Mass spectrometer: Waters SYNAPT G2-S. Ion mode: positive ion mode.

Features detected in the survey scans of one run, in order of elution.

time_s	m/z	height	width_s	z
265	258.150	2.1e2	28	-
265	293.107	1.2e2	11	-
265	145.990	1.1e2	46	-
265	337.122	1.0e2	7	-
265	206.928	9.8e1	18	-
265	176.970	9.2e1	35	-
265	168.954	8.9e1	9	-
265	154.968	8.6e1	16	-
265	195.967	8.3e1	18	-
267	142.965	1.8e2	18	-
267	262.862	1.5e2	33	-
267	217.956	1.3e2	93	-
267	137.988	1.1e2	22	-
267	159.101	9.4e1	12	-
267	286.887	8.9e1	10	-
268	194.935	1.7e2	24	-
268	195.123	1.7e2	15	-
268	186.965	1.3e2	83	-
268	154.933	1.3e2	27	-
268	186.185	9.0e1	6	-
269	197.989	1.7e2	82	-
269	272.879	1.6e2	70	-
269	232.927	1.6e2	25	-
269	303.140	1.5e2	16	-
269	198.985	1.0e2	9	-
269	140.985	9.5e1	14	-
269	322.156	9.2e1	19	-
269	224.927	8.8e1	9	-
270	257.147	9.8e2	199	-
270	280.983	1.4e2	47	-
270	365.105	1.1e2	25	-
270	266.883	9.4e1	8	-
270	189.937	9.0e1	19	-
270	296.903	8.6e1	14	-
271	100.112	6.8e2	37	-
271	337.128	1.4e2	15	-
271	308.872	1.3e2	10	-
271	165.901	1.3e2	31	-
271	336.864	1.0e2	37	-
271	180.112	9.8e1	8	-
272	229.180	2.1e2	13	-
272	206.154	1.6e2	61	-
272	183.932	1.5e2	23	-
272	191.143	1.1e2	20	-
272	212.018	1.1e2	12	-
272	212.963	1.0e2	14	-
272	161.132	9.4e1	10	-
273	268.911	2.4e2	51	-
273	245.099	1.5e2	44	-
273	141.936	1.0e2	23	-
273	129.955	1.0e2	12	-
274	100.112	6.8e2	37	-
274	225.109	2.6e2	25	-
274	223.907	1.2e2	18	-
274	218.939	1.1e2	13	-
274	282.221	9.6e1	24	-
276	130.159	5.9e2	27	-
276	142.962	2.3e2	32	-
276	311.127	1.3e2	20	-
276	208.986	1.2e2	14	-
276	347.859	1.1e2	14	-
276	112.052	1.1e2	16	-
276	205.931	1.0e2	12	-
276	249.939	8.7e1	8	-
277	158.096	5.4e2	39	-
277	264.872	1.6e2	56	-
277	174.901	1.0e2	13	-
277	266.887	9.5e1	10	-
277	414.839	9.2e1	9	-
278	250.118	3.0e2	20	-
278	475.325	2.3e2	27	-
278	194.938	1.8e2	6	-
278	276.896	1.4e2	24	-
278	129.953	1.1e2	16	-
278	272.929	1.0e2	21	-
278	165.983	8.4e1	31	-
278	329.847	8.4e1	14	-
279	241.883	2.9e2	40	-
279	203.052	1.4e2	33	-
279	215.088	1.0e2	15	-
279	245.892	9.3e1	9	-
279	204.024	8.4e1	8	-
279	366.236	8.3e1	13	-
280	209.165	1.5e3	39	1
280	218.867	1.6e2	30	-
280	149.940	1.5e2	10	-
280	158.974	1.2e2	15	-
280	244.935	1.1e2	31	-
280	165.901	9.6e1	4	-
280	206.949	8.3e1	20	-
281	195.967	1.4e2	16	-
281	282.906	1.3e2	34	-
281	172.954	1.2e2	38	-
281	265.904	1.1e2	18	-
281	121.972	9.1e1	10	-
282	223.909	1.6e2	9	-
282	187.002	1.2e2	13	-
282	229.892	8.5e1	11	-
283	233.183	2.8e2	42	-
283	262.136	1.2e2	11	-
283	111.984	9.0e1	9	-
284	233.074	1.7e2	19	-
284	231.120	1.7e2	41	-
284	111.092	1.6e2	47	-
284	288.919	1.2e2	10	-
284	124.087	1.2e2	11	-
284	320.899	9.2e1	17	-
284	160.966	9.0e1	10	-
284	318.050	8.7e1	8	-
285	248.900	2.7e2	27	-
285	321.153	1.7e2	21	-
286	283.175	5.1e2	11	1
286	259.115	1.8e2	24	-
286	201.888	1.8e2	50	-
286	319.135	1.8e2	16	-
286	276.907	1.5e2	34	-
286	352.192	1.1e2	15	-
286	194.932	1.1e2	22	-
286	209.928	1.1e2	24	-
286	262.862	9.7e1	10	-
286	169.977	9.2e1	11	-
286	223.094	9.2e1	12	-
287	328.232	6.2e2	12	-
287	321.130	5.2e2	12	-
287	275.889	1.5e2	55	-
287	143.997	1.4e2	43	-
287	276.899	1.4e2	26	-
287	191.917	1.4e2	25	-
287	212.919	1.3e2	32	-
287	239.148	1.2e2	6	-
287	264.900	1.2e2	20	-
287	257.099	9.4e1	8	-
287	136.035	8.9e1	14	-
288	381.151	2.2e2	9	-
288	192.948	1.9e2	18	-
288	240.882	1.0e2	8	-
289	153.998	2.1e2	32	-
289	181.929	1.6e2	9	-
289	192.933	1.6e2	6	-
289	125.002	1.2e2	15	-
289	141.071	1.1e2	24	-
289	267.898	9.7e1	5	-
290	365.177	5.2e2	10	-
290	388.253	2.0e2	11	-
290	218.108	1.6e2	15	-
290	186.923	1.3e2	62	-
290	128.986	1.2e2	17	-
290	414.271	1.1e2	11	-
290	171.014	1.1e2	15	-
290	156.077	1.0e2	10	-
290	292.071	9.2e1	13	-
290	131.084	8.8e1	22	-
291	195.087	3.3e2	22	-
291	318.054	1.4e2	11	-
291	325.875	1.1e2	9	-
291	203.107	1.0e2	29	-
291	196.092	8.9e1	10	-
293	172.951	1.4e2	31	-
293	234.932	1.3e2	18	-
293	298.877	1.2e2	16	-
293	349.181	1.2e2	6	-
293	144.997	1.2e2	8	-
293	139.051	1.2e2	17	-
293	194.943	1.1e2	12	-
293	128.019	9.9e1	15	-
293	226.924	9.2e1	10	-
293	154.968	8.4e1	19	-
294	144.982	1.7e2	24	-
294	280.983	1.3e2	12	-
294	256.896	1.1e2	27	-
294	176.971	1.1e2	21	-
295	181.932	1.9e2	11	-
295	186.965	1.4e2	36	-
296	207.985	8.0e2	305	-
296	201.110	2.1e2	34	-
296	129.979	1.5e2	107	-
296	271.263	1.3e2	51	-
296	189.944	1.3e2	25	-
296	143.981	1.2e2	21	-
296	245.896	1.1e2	14	-
297	821.314	2.4e2	4	-
297	114.967	2.0e2	9	-
297	320.206	1.6e2	8	-
297	212.016	1.5e2	35	-
297	288.924	1.0e2	22	-
297	153.960	8.6e1	8	-
298	140.952	1.7e2	56	-
298	180.947	1.2e2	12	-
298	269.914	1.0e2	29	-
299	249.938	1.7e2	6	-
299	210.950	1.6e2	19	-
299	183.932	1.4e2	15	-
299	309.203	1.3e2	52	-
299	138.972	1.2e2	26	-
299	130.952	9.4e1	18	-
300	259.963	3.0e2	124	-
300	158.970	1.5e2	27	-
300	187.924	1.4e2	40	-
300	176.978	1.0e2	11	-
300	277.871	1.0e2	25	-
